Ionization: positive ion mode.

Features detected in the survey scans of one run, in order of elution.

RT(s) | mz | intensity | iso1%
365 | 102.092 | 2.3e1 | -
365 | 115.963 | 1.5e1 | -
365 | 184.987 | 7.1e0 | -
365 | 159.971 | 8.1e0 | -
365 | 131.969 | 4.1e0 | -
366 | 201.011 | 2.1e1 | -
366 | 258.891 | 7.4e0 | -
366 | 102.008 | 7.1e0 | -
367 | 128.956 | 4.0e1 | -
367 | 110.024 | 1.3e1 | -
367 | 130.018 | 6.1e0 | -
367 | 149.036 | 4.1e0 | -
367 | 130.970 | 3.8e1 | -
367 | 115.970 | 2.1e1 | -
368 | 185.992 | 1.4e1 | -
368 | 143.959 | 9.1e0 | -
368 | 303.896 | 6.8e0 | -
370 | 143.044 | 4.1e0 | -
370 | 185.987 | 1.3e1 | -
372 | 102.095 | 2.6e1 | -
372 | 659.194 | 7.2e0 | -
372 | 139.023 | 7.1e0 | -
373 | 142.959 | 1.2e1 | -
373 | 100.513 | 1.6e1 | -
373 | 114.970 | 1.0e1 | -
373 | 113.018 | 6.1e0 | -
373 | 255.027 | 6.1e0 | -
374 | 139.972 | 1.6e1 | -
374 | 158.000 | 9.1e0 | -
374 | 262.853 | 4.1e0 | -
374 | 117.968 | 5.1e0 | -
374 | 559.166 | 3.0e0 | -
375 | 128.953 | 3.6e1 | -
375 | 112.016 | 2.1e1 | -
376 | 689.204 | 3.2e1 | -
376 | 141.003 | 6.1e0 | -
376 | 102.098 | 1.8e1 | -
376 | 107.074 | 9.1e0 | -
377 | 133.105 | 5.1e0 | -
378 | 151.952 | 4.1e0 | -
378 | 155.001 | 3.1e1 | -
378 | 430.138 | 2.7e1 | -
378 | 139.993 | 9.1e0 | -
378 | 142.964 | 6.2e0 | -
378 | 316.179 | 5.1e0 | -
378 | 176.978 | 4.1e0 | -
380 | 1461.673 | 5.1e0 | -
381 | 131.967 | 5.1e0 | -
381 | 130.005 | 6.1e0 | -
382 | 130.975 | 3.9e1 | -
382 | 186.961 | 3.2e1 | -
382 | 139.961 | 8.1e0 | -
382 | 137.996 | 4.8e0 | -
382 | 149.030 | 4.1e0 | -
382 | 797.260 | 2.5e1 | -
383 | 169.983 | 1.4e1 | -
383 | 457.126 | 5.3e0 | -
383 | 808.321 | 4.1e0 | -
383 | 139.993 | 1.2e1 | -
384 | 873.187 | 3.4e1 | 38
384 | 763.241 | 3.0e1 | -
384 | 764.047 | 5.1e0 | -
384 | 678.242 | 4.1e0 | -
384 | 111.987 | 2.3e1 | -
385 | 201.012 | 2.2e1 | -
385 | 159.116 | 4.1e0 | -
385 | 155.006 | 2.8e1 | -
385 | 142.971 | 1.4e1 | -
386 | 281.225 | 6.7e0 | -
387 | 143.967 | 1.1e1 | -
387 | 729.220 | 1.0e1 | -
387 | 419.102 | 2.2e1 | -
387 | 208.953 | 4.1e0 | -
387 | 149.137 | 4.1e0 | -
388 | 117.934 | 5.1e0 | -
388 | 275.910 | 3.5e0 | -
388 | 102.093 | 2.3e1 | -
388 | 185.991 | 1.6e1 | -
388 | 147.975 | 4.2e0 | -
389 | 171.993 | 9.1e0 | -
389 | 139.023 | 5.1e0 | -
390 | 186.959 | 2.3e1 | -
390 | 158.007 | 1.3e1 | -
390 | 201.009 | 2.4e1 | -
391 | 115.969 | 1.3e1 | -
392 | 102.511 | 5.1e0 | -
392 | 112.019 | 2.9e1 | -
394 | 158.002 | 1.4e1 | -
394 | 201.015 | 2.5e1 | -
394 | 156.964 | 5.1e0 | -
395 | 159.975 | 8.1e0 | -
395 | 112.960 | 9.7e0 | -
395 | 100.016 | 4.1e0 | -
396 | 549.300 | 1.7e1 | -
396 | 130.969 | 4.3e1 | -
396 | 128.954 | 3.4e1 | -
396 | 186.961 | 2.8e1 | -
396 | 100.512 | 1.7e1 | -
396 | 114.978 | 7.1e0 | -
396 | 153.009 | 4.1e0 | -
397 | 182.989 | 1.8e1 | -
399 | 107.076 | 5.6e0 | -
400 | 155.004 | 3.0e1 | -
401 | 110.022 | 1.9e1 | -
401 | 114.972 | 1.0e1 | -
402 | 102.094 | 2.6e1 | -
402 | 138.989 | 4.1e0 | -
403 | 111.985 | 2.4e1 | -
403 | 145.961 | 9.8e0 | -
404 | 139.970 | 1.2e1 | -
404 | 147.965 | 7.1e0 | -
404 | 155.979 | 6.1e0 | -
404 | 101.079 | 4.1e0 | -
405 | 124.964 | 4.1e0 | -
406 | 236.954 | 6.1e0 | -
407 | 102.013 | 6.1e0 | -
408 | 114.976 | 7.1e0 | -
408 | 171.993 | 9.1e0 | -
409 | 113.020 | 8.1e0 | -
410 | 169.986 | 1.2e1 | -
410 | 149.954 | 8.1e0 | -
410 | 258.887 | 6.1e0 | -
411 | 115.968 | 1.7e1 | -
411 | 111.523 | 9.1e0 | -
412 | 130.009 | 8.1e0 | -
412 | 156.009 | 4.5e0 | -
412 | 186.963 | 3.2e1 | -
412 | 158.012 | 1.1e1 | -
414 | 182.994 | 2.1e1 | -
414 | 156.971 | 6.1e0 | -
415 | 107.077 | 5.1e0 | -
417 | 186.959 | 3.2e1 | -
417 | 149.026 | 6.1e0 | -
417 | 185.984 | 1.7e1 | -
419 | 142.964 | 1.2e1 | -
419 | 138.005 | 4.6e0 | -
419 | 101.510 | 8.1e0 | -
419 | 156.010 | 5.5e0 | -
420 | 143.957 | 1.0e1 | -
420 | 100.514 | 1.4e1 | -
420 | 159.969 | 9.1e0 | -
421 | 497.160 | 1.2e1 | -
421 | 275.892 | 5.1e0 | -
421 | 100.015 | 5.1e0 | -
421 | 182.988 | 2.4e1 | -
421 | 139.985 | 1.8e1 | -
422 | 112.961 | 1.1e1 | -
423 | 285.169 | 6.5e0 | -
423 | 186.963 | 2.5e1 | -
425 | 112.521 | 6.1e0 | -
425 | 111.987 | 2.2e1 | -
426 | 117.957 | 1.3e1 | -
427 | 139.987 | 1.5e1 | -
427 | 360.286 | 2.6e1 | -
427 | 112.959 | 6.1e0 | -
428 | 266.069 | 3.7e1 | -
428 | 167.146 | 9.1e0 | -
428 | 135.122 | 8.1e0 | -
428 | 139.961 | 8.1e0 | -
428 | 171.156 | 5.1e0 | -
428 | 430.017 | 4.1e0 | -
429 | 110.020 | 2.4e1 | -
429 | 163.041 | 1.6e1 | -
429 | 235.175 | 1.1e1 | -
429 | 133.108 | 1.0e1 | -
430 | 155.004 | 2.5e1 | -
430 | 156.971 | 6.9e0 | -
430 | 116.976 | 4.1e0 | -
430 | 112.523 | 5.1e0 | -
430 | 386.148 | 4.1e0 | -
431 | 145.934 | 7.3e0 | -
431 | 100.011 | 4.1e0 | -
431 | 393.153 | 4.1e0 | -
432 | 111.522 | 1.1e1 | -
432 | 169.985 | 1.4e1 | -
432 | 385.165 | 1.3e1 | -
432 | 267.072 | 1.2e1 | -
432 | 131.980 | 4.1e0 | -
433 | 115.969 | 1.4e1 | -
433 | 319.993 | 7.1e0 | -
433 | 143.044 | 5.1e0 | -
433 | 241.888 | 9.8e0 | -
433 | 387.160 | 4.1e0 | -
434 | 303.888 | 7.5e0 | -
434 | 184.007 | 4.5e0 | -
435 | 155.000 | 3.7e1 | -
435 | 128.954 | 4.1e1 | -
435 | 527.155 | 3.9e1 | -
435 | 100.513 | 1.4e1 | -
435 | 142.997 | 5.1e0 | -
436 | 112.963 | 1.5e1 | -
436 | 598.341 | 4.1e0 | -
436 | 137.992 | 4.1e0 | -
437 | 236.949 | 4.1e0 | -
437 | 139.992 | 1.9e1 | -
437 | 275.902 | 7.1e0 | -
437 | 165.989 | 7.1e0 | -
438 | 169.981 | 1.6e1 | -
438 | 135.080 | 3.0e0 | -
439 | 186.960 | 3.3e1 | -
